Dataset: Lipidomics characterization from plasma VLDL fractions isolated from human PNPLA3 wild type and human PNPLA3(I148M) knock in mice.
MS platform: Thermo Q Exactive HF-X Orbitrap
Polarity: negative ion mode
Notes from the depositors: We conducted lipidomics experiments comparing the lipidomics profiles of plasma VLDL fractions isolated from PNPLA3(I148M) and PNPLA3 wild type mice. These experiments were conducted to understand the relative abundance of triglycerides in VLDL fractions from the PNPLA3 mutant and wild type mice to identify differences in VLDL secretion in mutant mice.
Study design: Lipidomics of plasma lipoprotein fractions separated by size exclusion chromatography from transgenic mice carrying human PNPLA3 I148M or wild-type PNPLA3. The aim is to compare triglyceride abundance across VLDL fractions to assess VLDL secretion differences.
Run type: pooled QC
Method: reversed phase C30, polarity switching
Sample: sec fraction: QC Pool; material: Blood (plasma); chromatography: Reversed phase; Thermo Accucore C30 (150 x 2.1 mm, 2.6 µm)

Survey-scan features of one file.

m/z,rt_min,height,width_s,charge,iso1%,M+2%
249.041,21.31,7.7e5,4,-,-,-
1865.946,21.31,5.3e5,44,-,-,-
248.945,21.34,4.0e5,11,-,-,-
248.898,21.37,1.1e6,20,-,-,-
230.986,21.49,6.1e5,343,-,-,-
594.592,21.52,4.3e5,90,-,-,-
248.905,21.53,1.0e6,22,-,-,-
585.536,21.56,6.0e5,175,-,-,-
580.577,21.56,4.0e5,101,-,-,-
538.862,21.57,3.8e5,34,-,-,-
426.968,21.59,1.2e7,40,1,9,3
249.042,21.59,1.1e6,14,-,-,-
1765.953,21.59,9.1e5,213,-,-,-
257.940,21.59,7.4e5,3,-,-,-
794.953,21.59,7.3e5,4,-,-,-
539.788,21.59,7.2e5,5,-,-,-
1465.972,21.59,6.3e5,394,-,-,-
500.786,21.59,4.7e5,7,-,-,-
543.028,21.59,4.5e5,40,-,-,-
325.185,21.59,4.1e5,4,-,-,-
1565.965,21.60,7.6e5,491,-,-,-
248.940,21.65,5.1e5,43,-,-,-
249.046,21.66,1.2e6,6,-,-,-
626.581,21.68,6.0e5,171,-,-,-
249.002,21.68,4.2e5,40,-,-,-
248.901,21.75,1.2e6,17,-,-,-
569.515,21.76,1.4e6,346,-,-,-
625.578,21.76,1.1e6,292,-,-,-
640.596,21.78,1.9e6,294,-,-,-
249.049,21.79,9.4e5,12,-,-,-
504.901,21.81,5.2e5,156,-,-,-
598.549,21.82,6.1e5,159,-,-,-
248.904,21.88,1.1e6,4,-,-,-
770.962,21.91,4.8e5,277,-,-,-
555.499,21.92,5.6e6,363,-,-,-
639.593,21.92,4.3e6,141,-,-,-
541.483,21.92,1.5e6,354,-,-,-
248.898,21.92,1.2e6,10,-,-,-
248.962,21.97,3.0e7,7,1,6,1
593.589,21.97,1.0e6,98,-,-,-
357.065,21.97,8.2e5,11,-,-,-
452.924,21.97,6.9e5,6,-,-,-
735.583,21.97,5.8e5,25,-,-,-
359.108,21.97,4.7e5,10,-,-,-
353.955,21.97,4.4e5,7,-,-,-
355.087,21.97,3.7e5,8,-,-,-
263.986,21.98,7.3e5,7,-,-,-
331.973,21.98,5.2e5,7,-,-,-
372.114,21.98,5.1e5,8,-,-,-
306.919,21.98,4.0e5,7,-,-,-
249.044,21.99,1.3e6,10,-,-,-
248.904,21.99,9.3e5,7,-,-,-
624.604,21.99,4.9e5,143,1,28,-
249.006,21.99,4.6e5,36,-,-,-
1665.960,22.01,9.1e5,372,-,-,-
654.612,22.04,4.6e5,99,-,-,-
556.502,22.09,2.4e6,361,-,-,-
681.641,22.11,7.1e5,256,1,55,-
249.048,22.12,1.2e6,14,-,-,-
725.693,22.12,3.8e5,47,-,-,-
641.599,22.18,6.3e5,119,-,-,-
249.042,22.24,7.2e5,7,-,-,-
249.049,22.31,1.2e6,7,-,-,-
481.464,22.31,9.9e5,107,-,-,-
635.636,22.33,1.3e6,49,1,43,12
679.663,22.33,1.2e6,19,1,49,13
623.601,22.33,9.8e5,166,-,-,-
705.714,22.33,6.5e5,16,-,-,-
733.746,22.33,5.5e5,11,-,-,-
331.973,22.33,5.2e5,8,-,-,-
267.068,22.33,4.6e5,11,-,-,-
353.955,22.33,4.3e5,8,-,-,-
306.920,22.33,4.3e5,8,-,-,-
761.777,22.33,4.3e5,12,-,-,-
384.936,22.34,4.9e6,24,1,7,-
745.612,22.34,4.3e6,250,-,-,-
312.043,22.34,2.8e6,11,1,8,-
249.964,22.34,1.9e6,8,1,20,-
649.652,22.34,1.2e6,26,1,45,-
651.632,22.34,1.2e6,10,1,49,12
621.620,22.34,1.2e6,53,1,47,14
306.106,22.34,1.1e6,47,-,-,-
607.605,22.34,1.0e6,73,1,63,-
439.416,22.34,5.9e5,184,-,-,-
637.617,22.34,4.9e5,6,1,44,-
789.808,22.34,4.8e5,5,-,-,-
665.649,22.34,4.8e5,10,1,68,-
693.680,22.34,4.1e5,8,1,57,-
609.585,22.34,4.1e5,7,-,-,-
1566.966,22.34,3.8e5,75,-,-,-
720.734,22.34,3.7e5,11,-,-,-
280.940,22.36,3.6e6,44,1,4,-
249.044,22.36,1.3e6,6,-,-,-
725.643,22.36,1.1e6,238,1,47,14
248.905,22.36,7.6e5,3,-,-,-
731.624,22.36,5.4e5,8,-,-,-
668.628,22.39,1.7e6,278,-,-,-
752.722,22.43,9.6e5,78,-,-,-
249.050,22.46,8.1e5,11,-,-,-
249.002,22.46,3.9e5,25,-,-,-
